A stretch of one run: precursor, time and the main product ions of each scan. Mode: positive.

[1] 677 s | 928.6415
[87.046] 544
[99.083] 490
[117.090] 263
[157.108] 335
[157.122] 440
[175.135] 402
[200.122] 693
[233.176] 285
[258.169] 250
[417.245] 576
[475.294] 620
[533.330] 715
[564.395] 313
[589.353] 266
[591.369] 876
[649.409] 737
[650.420] 272
[679.485] 320
[707.460] 1000
[708.460] 494
[765.494] 658
[823.557] 506
[869.757] 329
[881.589] 538
[907.619] 332
[908.124] 573
[925.736] 358
[928.647] 712

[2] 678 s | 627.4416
[496.831] 293
[612.740] 237
[624.035] 1000
[624.383] 833
[625.389] 425

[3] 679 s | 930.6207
[59.051] 6
[87.046] 17
[99.081] 7
[175.134] 11
[177.118] 6
[200.115] 8
[206.142] 7
[287.183] 8
[389.253] 6
[417.244] 11
[475.293] 15
[505.330] 10
[533.329] 14
[534.332] 7
[591.378] 20
[649.416] 20
[650.429] 9
[707.458] 20
[708.461] 7
[765.496] 17
[823.551] 16
[824.550] 7
[869.756] 9
[870.769] 6
[907.617] 6
[908.618] 7
[928.643] 22
[930.620] 1000

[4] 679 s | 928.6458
[87.045] 465
[99.082] 445
[117.092] 612
[145.087] 354
[157.122] 682
[159.137] 455
[200.122] 508
[203.131] 381
[206.139] 261
[287.182] 268
[417.248] 602
[475.289] 649
[531.314] 395
[533.332] 1000
[591.370] 846
[592.381] 318
[647.404] 308
[649.416] 937
[679.474] 311
[707.463] 732
[765.502] 879
[823.544] 482
[824.552] 351
[869.752] 635
[870.772] 338
[881.572] 264
[907.603] 425
[928.637] 816

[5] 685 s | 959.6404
[87.044] 28
[117.091] 44
[157.121] 42
[244.168] 29
[447.297] 30
[563.388] 36
[577.515] 29
[603.544] 30
[621.423] 59
[679.461] 37
[737.503] 48
[765.503] 38
[823.690] 52
[824.696] 29
[873.078] 31
[901.736] 47
[902.731] 42
[959.641] 1000

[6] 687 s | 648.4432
[264.273] 9
[389.252] 20
[409.271] 14
[409.773] 16
[505.338] 15
[632.091] 9
[632.422] 10
[648.442] 1000

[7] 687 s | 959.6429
[157.107] 13
[157.122] 19
[186.123] 21
[200.122] 25
[447.298] 13
[533.330] 23
[534.343] 16
[563.375] 15
[591.379] 22
[603.552] 17
[621.415] 31
[649.407] 19
[679.456] 20
[707.450] 19
[737.508] 16
[765.502] 32
[795.544] 21
[823.684] 26
[853.590] 21
[854.596] 13
[901.745] 18
[902.735] 21
[957.167] 26
[957.673] 31
[959.641] 1000

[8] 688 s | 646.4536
[186.127] 751
[389.250] 651
[447.299] 933
[467.314] 866
[496.330] 550
[505.333] 725
[525.350] 618
[563.377] 1000

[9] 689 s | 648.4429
[117.092] 14
[264.267] 12
[313.200] 9
[331.210] 11
[380.249] 14
[409.261] 14
[447.288] 14
[467.819] 9
[505.326] 12
[563.383] 14
[621.417] 14
[632.419] 9
[632.743] 7
[648.442] 1000

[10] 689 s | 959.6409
[87.045] 9
[157.122] 9
[186.119] 14
[206.140] 9
[233.176] 9
[417.252] 11
[447.292] 16
[475.293] 20
[505.336] 12
[533.333] 18
[563.374] 12
[591.374] 21
[621.425] 15
[679.465] 18
[707.459] 12
[708.466] 12
[737.496] 12
[765.494] 15
[766.512] 12
[823.543] 17
[823.683] 12
[881.592] 9
[901.728] 14
[902.722] 15
[939.641] 11
[957.163] 20
[957.674] 29
[959.641] 1000

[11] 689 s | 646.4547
[359.209] 623
[380.241] 721
[389.259] 820
[394.246] 861
[409.273] 951
[438.294] 820
[505.326] 820
[632.096] 1000
[632.432] 836
[632.760] 762

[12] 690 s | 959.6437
[87.043] 12
[99.082] 21
[117.091] 10
[157.127] 14
[200.124] 11
[233.170] 9
[417.248] 14
[475.284] 12
[505.343] 10
[533.331] 19
[563.376] 8
[591.374] 23
[649.416] 15
[650.420] 10
[679.461] 9
[707.461] 24
[708.462] 15
[737.506] 11
[765.499] 24
[823.541] 13
[823.675] 9
[895.756] 9
[901.724] 14
[902.733] 12
[936.632] 9
[957.165] 13
[957.644] 9
[959.643] 1000

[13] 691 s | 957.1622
[87.045] 731
[99.081] 411
[117.094] 348
[157.104] 403
[157.121] 565
[200.121] 731
[215.150] 379
[233.173] 451
[258.163] 328
[389.254] 328
[417.255] 415
[457.281] 348
[475.282] 719
[505.337] 360
[533.331] 680
[563.387] 332
[591.369] 462
[592.384] 439
[621.429] 332
[649.412] 715
[707.453] 846
[765.497] 1000
[823.543] 538
[823.674] 601
[881.577] 522
[901.732] 538
[939.623] 332
[957.168] 984

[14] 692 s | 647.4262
[351.222] 43
[389.260] 49
[447.293] 43
[467.312] 31
[475.287] 33
[505.339] 40
[632.416] 34
[647.425] 1000

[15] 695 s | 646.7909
[389.254] 833
[438.290] 1000

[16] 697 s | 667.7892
[651.777] 50
[652.106] 45
[667.791] 1000

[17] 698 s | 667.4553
[438.287] 21
[505.334] 26
[510.563] 28
[621.435] 21
[648.786] 23
[651.769] 27
[667.454] 1000

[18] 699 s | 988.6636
[649.409] 23
[707.461] 29
[823.688] 207
[824.686] 53
[850.697] 23
[927.732] 25
[986.688] 55
[988.663] 1000

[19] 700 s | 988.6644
[87.046] 16
[101.096] 16
[117.092] 17
[417.247] 22
[533.333] 22
[591.373] 15
[649.418] 18
[765.499] 25
[823.540] 21
[823.682] 110
[824.691] 59
[869.755] 15
[986.188] 22
[986.702] 19
[988.664] 1000

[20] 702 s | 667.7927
[117.091] 13
[380.239] 10
[389.263] 17
[394.243] 10
[438.290] 20
[467.308] 12
[621.426] 12
[651.442] 19
[651.784] 10
[652.105] 12
[667.791] 1000

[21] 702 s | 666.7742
[313.198] 35
[417.249] 26
[505.343] 56
[533.336] 32
[563.378] 27
[651.439] 50
[651.782] 54
[666.772] 1000

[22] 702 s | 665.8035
[563.385] 750
[621.421] 809
[651.770] 1000

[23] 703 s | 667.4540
[313.202] 13
[380.244] 9
[389.246] 9
[438.295] 15
[447.287] 9
[496.347] 13
[563.380] 14
[651.436] 12
[651.772] 14
[652.108] 9
[665.453] 10
[667.455] 1000

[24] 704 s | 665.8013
[117.093] 717
[331.210] 352
[409.272] 429
[409.774] 466
[438.291] 502
[438.792] 370
[467.313] 708
[467.803] 361
[533.333] 434
[563.380] 539
[651.770] 1000
[652.130] 402
[663.465] 498

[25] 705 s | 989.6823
[87.044] 11
[157.103] 11
[157.123] 10
[175.136] 11
[200.122] 10
[417.243] 14
[475.283] 11
[533.327] 11
[591.372] 14
[649.406] 13
[679.456] 11
[707.457] 12
[765.505] 25
[795.552] 16
[823.684] 67
[824.683] 48
[881.586] 17
[965.660] 15
[986.194] 16
[986.673] 16
[987.699] 22
[989.680] 1000

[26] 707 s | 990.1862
[823.685] 78
[824.695] 48
[850.699] 28
[935.818] 23
[986.171] 21
[988.663] 694
[990.186] 1000

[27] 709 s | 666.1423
[186.125] 130
[313.197] 153
[351.225] 112
[439.201] 317
[440.206] 200
[495.271] 1000
[496.272] 695
[496.329] 143
[497.264] 106
[551.333] 550
[552.334] 290
[553.338] 134
[607.390] 389
[608.406] 272
[609.401] 115
[663.462] 143
[664.459] 115

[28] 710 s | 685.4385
[685.288] 7
[685.439] 1000

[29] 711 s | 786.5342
[123.092] 111
[124.087] 1000
[125.084] 382
[127.085] 57
[184.075] 88
[495.261] 52
[551.334] 99
[607.393] 73
[608.399] 81
[663.464] 83
[664.468] 42
[783.195] 46
[783.534] 51
[783.874] 105
[784.199] 66
[784.551] 48
[786.531] 112

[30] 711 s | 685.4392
[683.438] 9
[685.439] 1000

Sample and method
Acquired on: maXis
Preparation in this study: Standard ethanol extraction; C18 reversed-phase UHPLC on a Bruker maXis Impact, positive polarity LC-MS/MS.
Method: C18 RP-UHPLC, positive, maXis Impact
Run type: standard
Data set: GFOP - Food - Plate7 cheese
Tags: Global FoodOmics Food cheese untargeted
